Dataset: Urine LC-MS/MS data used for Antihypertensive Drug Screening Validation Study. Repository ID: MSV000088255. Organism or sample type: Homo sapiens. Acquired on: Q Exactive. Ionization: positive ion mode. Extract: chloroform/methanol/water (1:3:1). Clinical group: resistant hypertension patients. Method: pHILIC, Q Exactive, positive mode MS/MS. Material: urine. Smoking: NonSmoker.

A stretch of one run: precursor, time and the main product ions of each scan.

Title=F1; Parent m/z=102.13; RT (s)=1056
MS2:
> 57.045/4%
> 58.066/100%
> 61.040/10%
> 74.097/4%
> 102.128/26%
//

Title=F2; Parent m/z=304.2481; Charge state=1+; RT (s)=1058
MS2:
> 53.002/5%
> 55.054/11%
> 69.070/86%
> 71.049/2%
> 83.085/4%
> 111.116/100%
> 199.168/14%
//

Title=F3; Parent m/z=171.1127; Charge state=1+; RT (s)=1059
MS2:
> 55.055/8%
> 57.058/4%
> 72.045/23%
> 72.081/4%
> 80.050/2%
> 83.086/3%
> 84.081/12%
> 89.071/14%
> 108.080/5%
> 111.092/16%
> 125.107/100%
> 131.882/2%
> 149.882/2%
> 154.087/3%
> 171.113/64%
//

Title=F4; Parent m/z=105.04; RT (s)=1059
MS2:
> 60.081/40%
> 61.085/100%
> 70.065/22%
> 88.075/25%
//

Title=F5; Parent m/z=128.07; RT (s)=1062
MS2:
> 55.054/29%
> 63.052/5%
> 82.065/100%
> 128.070/40%
//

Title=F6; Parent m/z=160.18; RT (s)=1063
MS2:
> 72.081/100%
> 90.101/6%
> 126.128/22%
> 160.181/11%
//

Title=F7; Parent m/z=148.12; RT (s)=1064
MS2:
> 57.053/3%
> 62.982/6%
> 64.927/11%
> 84.081/25%
> 85.084/100%
> 119.953/2%
> 123.965/4%
> 124.968/4%
> 131.090/25%
//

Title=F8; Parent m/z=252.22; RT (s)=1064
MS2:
> 50.966/6%
> 51.029/5%
> 61.900/6%
> 84.081/100%
> 98.984/51%
> 130.087/36%
//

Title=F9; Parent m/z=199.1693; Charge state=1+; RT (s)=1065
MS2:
> 53.003/8%
> 55.055/16%
> 69.070/100%
> 83.085/6%
> 111.116/65%
//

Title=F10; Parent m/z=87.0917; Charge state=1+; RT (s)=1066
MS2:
> 53.039/11%
> 58.065/8%
> 70.065/100%
> 87.092/17%
//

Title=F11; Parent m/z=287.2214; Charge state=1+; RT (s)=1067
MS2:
> 53.003/5%
> 55.054/16%
> 69.070/98%
> 111.116/100%
//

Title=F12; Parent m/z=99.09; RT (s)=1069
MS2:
> 55.055/42%
> 56.050/10%
> 75.874/4%
> 82.065/58%
> 99.092/100%
//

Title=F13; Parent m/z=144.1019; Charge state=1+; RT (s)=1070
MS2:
> 53.039/1%
> 55.018/1%
> 56.050/1%
> 67.054/2%
> 72.080/3%
> 79.054/15%
> 80.049/1%
> 81.070/40%
> 109.065/17%
> 126.092/17%
> 127.075/3%
> 144.101/100%
//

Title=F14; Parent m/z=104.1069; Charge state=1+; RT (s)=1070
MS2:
> 58.066/10%
> 59.073/1%
> 60.081/33%
> 104.107/100%
//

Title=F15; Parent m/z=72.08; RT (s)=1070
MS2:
> 53.039/1%
> 55.055/35%
> 56.050/1%
> 57.058/20%
> 72.081/100%
//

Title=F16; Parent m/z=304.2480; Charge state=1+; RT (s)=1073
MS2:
> 53.002/5%
> 55.055/11%
> 69.070/74%
> 83.086/3%
> 111.116/100%
> 199.168/11%
//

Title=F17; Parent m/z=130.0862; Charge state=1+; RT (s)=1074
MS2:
> 56.050/10%
> 84.081/100%
> 130.087/26%
//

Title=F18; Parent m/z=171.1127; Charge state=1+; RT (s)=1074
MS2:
> 55.055/11%
> 56.050/2%
> 57.057/9%
> 72.044/24%
> 72.081/2%
> 83.086/2%
> 84.081/33%
> 89.071/11%
> 100.111/2%
> 108.080/9%
> 111.092/10%
> 125.108/100%
> 130.087/13%
> 154.087/3%
> 171.113/64%
//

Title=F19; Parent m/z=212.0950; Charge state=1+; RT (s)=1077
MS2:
> 53.002/2%
> 58.065/15%
> 59.049/2%
> 70.065/1%
> 72.081/11%
> 88.075/4%
> 90.091/8%
> 123.011/13%
> 141.021/1%
> 168.068/4%
> 212.096/100%
//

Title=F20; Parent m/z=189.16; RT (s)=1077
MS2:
> 56.050/4%
> 57.045/6%
> 60.081/17%
> 67.054/4%
> 70.065/100%
> 71.049/3%
> 72.080/3%
> 74.071/22%
> 84.081/89%
> 107.060/3%
> 116.071/14%
> 130.087/25%
> 144.113/12%
> 172.107/5%
> 189.158/25%
//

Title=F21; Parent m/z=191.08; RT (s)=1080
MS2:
> 80.958/5%
> 84.081/100%
> 130.087/34%
> 162.186/6%
> 191.076/93%
//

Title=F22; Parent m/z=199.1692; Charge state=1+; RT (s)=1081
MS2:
> 53.003/8%
> 55.054/16%
> 57.070/2%
> 69.070/100%
> 74.096/2%
> 83.086/2%
> 111.116/82%
> 171.088/3%
//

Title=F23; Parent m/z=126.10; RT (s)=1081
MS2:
> 68.050/11%
> 81.045/7%
> 109.076/100%
> 126.102/11%
//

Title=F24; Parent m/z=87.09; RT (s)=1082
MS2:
> 53.039/11%
> 58.066/7%
> 70.065/100%
> 87.092/14%
//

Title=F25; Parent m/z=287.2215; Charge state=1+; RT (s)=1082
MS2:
> 53.002/4%
> 55.054/13%
> 69.070/89%
> 80.969/3%
> 98.982/3%
> 111.116/100%
> 196.817/3%
//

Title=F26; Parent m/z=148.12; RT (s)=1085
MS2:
> 56.050/4%
> 57.053/4%
> 58.894/2%
> 62.982/10%
> 64.927/9%
> 84.081/33%
> 85.084/100%
> 110.851/2%
> 124.967/3%
> 130.087/2%
> 131.091/21%
//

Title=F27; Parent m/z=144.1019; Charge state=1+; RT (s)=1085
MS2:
> 55.018/1%
> 56.050/2%
> 67.054/1%
> 72.080/2%
> 79.054/16%
> 81.070/40%
> 91.054/1%
> 98.060/1%
> 98.096/1%
> 108.080/1%
> 109.065/17%
> 126.092/17%
> 127.074/4%
> 144.101/100%
//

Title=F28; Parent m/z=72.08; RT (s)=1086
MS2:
> 53.039/1%
> 55.055/34%
> 56.050/2%
> 57.058/15%
> 72.081/100%
//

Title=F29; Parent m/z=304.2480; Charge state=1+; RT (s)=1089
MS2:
> 53.002/6%
> 55.054/12%
> 69.070/90%
> 83.085/4%
> 111.116/100%
> 199.169/14%
//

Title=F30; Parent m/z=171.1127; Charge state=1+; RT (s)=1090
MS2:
> 55.055/11%
> 57.057/8%
> 70.065/3%
> 72.045/27%
> 83.086/2%
> 84.081/9%
> 89.071/9%
> 96.068/3%
> 108.080/10%
> 111.092/19%
> 114.092/2%
> 125.108/100%
> 126.092/3%
> 154.085/2%
> 171.113/84%
//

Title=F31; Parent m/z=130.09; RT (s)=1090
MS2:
> 56.050/4%
> 60.056/6%
> 71.061/6%
> 84.081/100%
> 130.087/22%
//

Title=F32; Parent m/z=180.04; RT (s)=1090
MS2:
> 56.965/100%
> 97.991/8%
> 105.034/14%
> 116.002/15%
> 134.012/2%
//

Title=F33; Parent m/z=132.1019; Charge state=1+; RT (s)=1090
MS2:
> 70.065/13%
> 72.081/10%
> 88.075/34%
> 114.091/13%
> 132.102/100%
//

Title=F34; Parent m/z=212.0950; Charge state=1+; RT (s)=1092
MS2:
> 53.002/2%
> 58.065/16%
> 59.049/3%
> 70.065/1%
> 72.081/13%
> 88.075/4%
> 90.091/8%
> 123.011/12%
> 141.021/1%
> 168.068/4%
> 212.096/100%
//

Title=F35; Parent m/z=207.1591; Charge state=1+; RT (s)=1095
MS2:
> 55.054/22%
> 57.070/36%
> 83.085/9%
> 89.060/100%
> 101.096/14%
> 133.086/10%
> 151.096/14%
> 171.118/6%
//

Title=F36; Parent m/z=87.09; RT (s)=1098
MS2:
> 53.039/12%
> 58.066/7%
> 70.065/100%
> 87.092/16%
//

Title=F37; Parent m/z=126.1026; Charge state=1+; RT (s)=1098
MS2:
> 68.050/17%
> 81.045/4%
> 97.077/3%
> 109.076/100%
> 126.102/20%
//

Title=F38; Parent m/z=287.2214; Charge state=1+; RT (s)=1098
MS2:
> 53.003/6%
> 55.054/13%
> 63.055/3%
> 67.918/3%
> 69.070/100%
> 90.942/3%
> 111.116/99%
> 119.850/3%
> 145.992/3%
> 199.171/4%
//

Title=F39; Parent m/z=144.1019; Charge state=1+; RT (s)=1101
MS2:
> 53.039/1%
> 55.018/1%
> 55.054/1%
> 56.050/1%
> 67.054/2%
> 70.065/1%
> 72.081/6%
> 74.097/5%
> 79.055/13%
> 80.050/1%
> 81.070/38%
> 98.060/1%
> 108.080/1%
> 109.064/15%
> 111.116/3%
> 113.107/1%
> 114.066/4%
> 126.092/19%
> 127.075/3%
> 128.954/1%
> 144.101/100%
//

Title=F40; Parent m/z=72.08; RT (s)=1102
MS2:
> 53.039/1%
> 55.055/33%
> 56.050/2%
> 57.058/19%
> 72.081/100%
//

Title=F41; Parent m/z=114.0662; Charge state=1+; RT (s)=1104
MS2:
> 71.068/1%
> 86.060/2%
> 86.071/14%
> 114.066/100%
//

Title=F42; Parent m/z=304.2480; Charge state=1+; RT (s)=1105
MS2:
> 53.003/5%
> 55.055/10%
> 69.070/77%
> 71.049/2%
> 83.086/3%
> 111.116/100%
> 199.168/11%
//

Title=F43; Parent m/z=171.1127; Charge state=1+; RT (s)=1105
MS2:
> 55.055/9%
> 57.058/9%
> 70.065/3%
> 72.044/26%
> 78.073/2%
> 83.086/4%
> 84.081/11%
> 89.071/12%
> 94.071/2%
> 100.112/3%
> 108.080/15%
> 111.092/16%
> 125.107/100%
> 154.087/3%
> 171.113/87%
//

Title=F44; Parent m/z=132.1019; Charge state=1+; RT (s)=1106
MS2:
> 51.048/4%
> 70.065/12%
> 72.081/9%
> 81.887/5%
> 86.060/8%
> 88.076/27%
> 96.891/5%
> 104.862/6%
> 114.091/14%
> 114.887/6%
> 132.103/100%
//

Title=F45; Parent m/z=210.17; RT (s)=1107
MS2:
> 59.049/100%
> 117.091/24%
> 128.953/40%
> 128.963/5%
//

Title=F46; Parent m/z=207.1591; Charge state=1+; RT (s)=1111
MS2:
> 55.055/21%
> 57.070/39%
> 85.119/4%
> 89.059/100%
> 101.096/24%
> 105.896/5%
> 133.086/12%
> 151.096/9%
//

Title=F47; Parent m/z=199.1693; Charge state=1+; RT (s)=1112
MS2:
> 53.002/10%
> 55.054/16%
> 69.070/100%
> 83.086/2%
> 111.117/75%
//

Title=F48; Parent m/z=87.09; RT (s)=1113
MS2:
> 53.039/16%
> 58.066/7%
> 70.065/100%
> 87.092/19%
//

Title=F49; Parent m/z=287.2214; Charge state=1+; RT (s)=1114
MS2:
> 53.002/5%
> 55.054/13%
> 69.070/100%
> 71.049/3%
> 111.116/96%
> 163.040/3%
> 199.169/4%
//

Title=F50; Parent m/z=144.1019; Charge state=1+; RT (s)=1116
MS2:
> 53.039/2%
> 55.018/1%
> 55.055/1%
> 56.050/1%
> 67.054/3%
> 72.081/7%
> 79.054/17%
> 81.070/38%
> 98.060/1%
> 98.097/1%
> 108.080/1%
> 109.065/20%
> 126.092/16%
> 127.075/3%
> 144.101/100%
//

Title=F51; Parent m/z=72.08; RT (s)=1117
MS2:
> 53.039/1%
> 55.055/31%
> 56.050/2%
> 57.057/15%
> 72.081/100%
//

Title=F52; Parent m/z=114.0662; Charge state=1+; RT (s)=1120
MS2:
> 71.069/2%
> 86.060/4%
> 86.071/11%
> 104.082/2%
> 114.066/100%
//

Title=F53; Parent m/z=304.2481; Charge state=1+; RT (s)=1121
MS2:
> 53.003/7%
> 55.055/13%
> 69.070/81%
> 83.086/4%
> 111.116/100%
> 199.169/10%
//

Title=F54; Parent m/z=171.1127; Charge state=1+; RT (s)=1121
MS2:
> 55.055/11%
> 56.050/3%
> 57.057/9%
> 72.044/31%
> 83.085/4%
> 84.081/5%
> 89.071/15%
> 108.080/9%
> 110.085/2%
> 111.092/15%
> 125.108/100%
> 171.113/75%
//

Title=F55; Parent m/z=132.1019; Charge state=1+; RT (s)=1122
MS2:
> 51.920/5%
> 54.009/4%
> 70.065/27%
> 71.049/9%
> 72.081/6%
> 88.075/25%
> 114.091/21%
> 132.103/100%
//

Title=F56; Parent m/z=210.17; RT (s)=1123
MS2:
> 59.050/100%
> 117.091/23%
> 128.953/30%
> 189.994/5%
//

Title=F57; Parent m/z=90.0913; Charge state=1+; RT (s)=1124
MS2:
> 55.054/10%
> 57.057/2%
> 70.065/10%
> 72.081/100%
> 73.084/8%
> 90.091/40%
//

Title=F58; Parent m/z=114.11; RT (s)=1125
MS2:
> 72.045/8%
> 86.071/100%
> 97.084/11%
> 104.081/16%
//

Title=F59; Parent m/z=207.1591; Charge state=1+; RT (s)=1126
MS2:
> 55.055/10%
> 57.070/36%
> 79.055/4%
> 80.967/4%
> 83.086/10%
> 89.059/100%
> 101.096/20%
> 133.086/19%
> 151.096/10%
//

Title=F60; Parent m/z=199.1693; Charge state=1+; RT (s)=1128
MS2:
> 53.003/8%
> 55.054/14%
> 69.070/100%
> 83.086/4%
> 111.116/63%
> 156.065/2%
//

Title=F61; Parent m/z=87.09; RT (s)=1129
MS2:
> 53.039/12%
> 58.066/6%
> 70.065/100%
> 87.092/19%
//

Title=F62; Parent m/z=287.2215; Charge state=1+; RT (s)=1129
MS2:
> 53.003/3%
> 55.055/17%
> 69.070/95%
> 73.037/2%
> 79.084/2%
> 111.116/100%
> 180.020/3%
> 199.169/3%
> 282.965/3%
//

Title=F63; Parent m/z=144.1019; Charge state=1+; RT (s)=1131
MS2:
> 53.039/1%
> 55.018/1%
> 56.050/1%
> 67.054/3%
> 72.081/8%
> 79.054/15%
> 81.070/37%
> 91.054/1%
> 98.060/1%
> 108.080/1%
> 109.064/17%
> 126.092/19%
> 127.076/2%
> 144.101/100%
//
